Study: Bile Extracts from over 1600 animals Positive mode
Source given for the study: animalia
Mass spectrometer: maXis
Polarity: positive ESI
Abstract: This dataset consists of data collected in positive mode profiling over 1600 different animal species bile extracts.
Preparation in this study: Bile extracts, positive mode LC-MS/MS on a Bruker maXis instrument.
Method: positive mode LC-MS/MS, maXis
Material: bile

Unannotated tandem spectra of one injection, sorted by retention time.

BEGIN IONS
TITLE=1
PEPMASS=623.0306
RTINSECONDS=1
269.9330 51
287.9480 39
289.9437 75
290.9238 49
291.9399 69
292.9239 35
311.9438 45
329.9586 41
331.9533 108
333.9531 38
349.9648 36
351.9582 91
352.9518 50
353.9527 57
373.9618 49
393.9711 284
413.9755 156
415.9735 165
416.9608 42
455.9858 204
457.9831 55
475.9956 260
477.9891 421
478.9867 50
540.0061 994
541.0065 110
558.0182 376
559.0181 38
623.0338 999
END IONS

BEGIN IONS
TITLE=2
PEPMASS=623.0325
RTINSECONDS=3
269.9382 37
287.9482 35
289.9441 65
290.9293 43
291.9337 53
329.9567 46
331.9535 110
333.9521 53
349.9612 37
351.9588 80
352.9471 40
353.9568 51
373.9670 39
391.9780 42
393.9717 216
395.9669 46
413.9747 137
415.9712 140
455.9878 209
457.9819 65
475.9949 217
477.9886 377
478.9866 57
540.0076 999
541.0055 118
558.0160 365
559.0225 43
623.0312 995
END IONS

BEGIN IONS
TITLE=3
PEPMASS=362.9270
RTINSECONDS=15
98.9203 45
105.1135 28
132.0858 35
133.0744 35
140.0671 30
151.0751 30
156.9508 26
158.9623 130
169.9841 46
181.0884 27
185.0449 349
203.0537 999
203.0966 34
204.0581 65
205.1013 26
213.0951 33
221.0196 102
222.0970 26
226.9447 66
228.0345 34
228.1340 27
234.0953 26
245.1400 36
246.0429 27
250.1538 26
262.1119 35
274.0765 30
279.0619 33
329.2070 27
END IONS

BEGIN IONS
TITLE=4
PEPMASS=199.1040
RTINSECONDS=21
101.0431 23
109.0766 23
111.0951 22
112.1001 35
113.0093 23
122.0650 20
124.0448 23
125.1088 49
127.0272 27
127.0740 999
128.0739 46
131.0044 43
131.0210 122
136.0806 21
137.1064 24
139.0733 680
140.0480 23
140.0771 76
146.0254 21
149.0303 249
150.0105 20
153.0895 231
153.9509 28
156.1061 21
158.1160 31
160.0533 22
165.0915 23
166.0855 24
167.1136 21
169.0889 21
174.9896 21
177.0190 43
179.0310 22
180.0332 27
197.0858 26
197.1094 45
END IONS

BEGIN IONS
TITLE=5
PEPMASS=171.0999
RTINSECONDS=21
97.0536 60
98.0584 34
107.9191 30
108.0440 24
110.0465 138
112.0937 31
117.9472 24
121.0124 25
122.0389 31
127.0730 914
128.0728 54
130.0645 25
139.0740 999
140.0152 28
140.0678 88
141.1015 95
149.0271 73
161.0226 25
END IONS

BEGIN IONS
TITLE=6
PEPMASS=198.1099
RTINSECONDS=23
96.0446 31
97.0549 44
99.0845 39
109.0414 36
111.0458 59
111.0731 54
111.0934 63
122.0366 34
123.0447 37
127.0747 373
128.0742 40
130.9976 35
135.0917 33
136.0461 33
139.0236 56
139.0731 521
140.0467 40
140.0778 105
144.0452 35
149.0074 37
149.0334 48
149.1189 36
150.0876 68
151.0352 65
151.0753 77
152.0686 41
153.0888 999
154.0929 147
158.0416 36
165.0842 47
168.0912 36
172.9799 37
179.1198 35
189.0350 35
191.0395 37
196.1048 40
END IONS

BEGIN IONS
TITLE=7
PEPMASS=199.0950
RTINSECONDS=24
98.0351 45
110.0476 80
111.0744 87
112.0769 81
124.0660 62
124.0868 55
125.1054 63
127.0736 306
128.0532 40
131.0218 66
133.0250 40
136.0769 41
139.0718 872
140.0750 67
146.0218 48
148.9457 45
149.0213 78
150.0404 65
151.0161 39
151.0682 105
153.0896 999
154.0330 41
154.0741 62
159.0426 42
161.0463 40
165.0896 73
169.0365 44
172.0471 63
173.9304 44
179.0250 51
180.1036 43
199.0950 144
END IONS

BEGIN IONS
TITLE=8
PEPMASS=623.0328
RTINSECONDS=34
245.9374 55
248.9819 56
269.9360 54
287.9477 53
289.9421 115
290.9286 50
291.9391 53
311.9473 47
329.9570 40
331.9552 129
333.9469 50
351.9565 128
352.9402 51
353.9513 59
373.9666 45
391.9740 46
393.9696 261
395.9699 52
411.9748 37
413.9780 151
415.9727 173
416.9640 38
455.9856 220
457.9877 77
475.9396 41
475.9913 216
476.9864 43
477.9874 453
478.9946 58
494.0073 39
539.8979 52
540.0079 999
541.0122 158
558.0150 344
602.0286 43
623.0304 957
END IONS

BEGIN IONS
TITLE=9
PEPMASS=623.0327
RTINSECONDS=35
204.9709 36
269.9325 37
287.9444 54
289.9392 79
290.9254 68
291.9348 42
292.9160 43
311.9474 35
329.9566 52
331.9536 155
333.9516 40
351.9619 110
352.9416 43
353.9536 52
373.9644 67
393.9720 250
395.9674 66
411.9783 33
413.9765 151
414.9554 35
415.9702 134
416.9506 33
455.9875 207
457.9815 76
475.9250 35
475.9915 259
476.9881 34
477.9900 397
478.9849 43
494.0005 35
495.9971 33
540.0054 999
541.0054 118
558.0168 359
559.0162 50
623.0322 875
END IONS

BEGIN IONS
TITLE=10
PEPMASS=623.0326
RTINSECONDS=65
125.9929 42
287.9475 31
289.9419 52
290.9279 43
291.9380 44
309.9525 31
311.9463 32
329.9570 55
331.9505 141
333.9490 33
349.9597 36
351.9557 87
353.9550 42
373.9614 36
393.9707 253
395.9705 33
413.9781 149
415.9713 132
455.9882 205
457.9802 74
475.9929 236
477.9871 383
478.9812 44
539.8824 35
540.0063 999
541.0134 135
558.0159 306
559.0189 51
623.0322 886
END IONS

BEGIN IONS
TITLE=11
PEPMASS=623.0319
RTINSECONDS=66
204.9699 38
269.9362 43
287.9479 66
289.9418 95
290.9245 47
291.9395 44
329.9605 48
331.9560 139
333.9506 52
349.9600 44
351.9568 102
352.9450 41
353.9508 51
373.9620 35
391.9758 38
393.9702 256
395.9681 40
411.9749 35
413.9785 169
415.9709 157
416.9604 33
455.9883 198
457.9849 81
475.9927 227
476.9985 37
477.9891 431
478.9832 74
540.0056 999
541.0126 142
558.0168 366
559.0015 39
623.0315 866
END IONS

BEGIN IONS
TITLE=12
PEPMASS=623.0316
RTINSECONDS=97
125.9910 31
204.9732 39
245.9397 30
269.9400 58
287.9504 78
289.9453 93
290.9256 40
291.9379 52
292.9214 35
309.9535 34
329.9598 40
331.9534 99
333.9457 35
351.9565 87
353.9527 39
373.9563 51
391.9699 32
393.9707 235
395.9626 41
411.9831 32
413.9776 139
415.9714 140
455.9845 196
457.9792 64
475.9945 221
477.9880 416
478.9585 35
478.9948 39
540.0064 999
541.0098 124
558.0154 298
559.0147 42
623.0309 843
END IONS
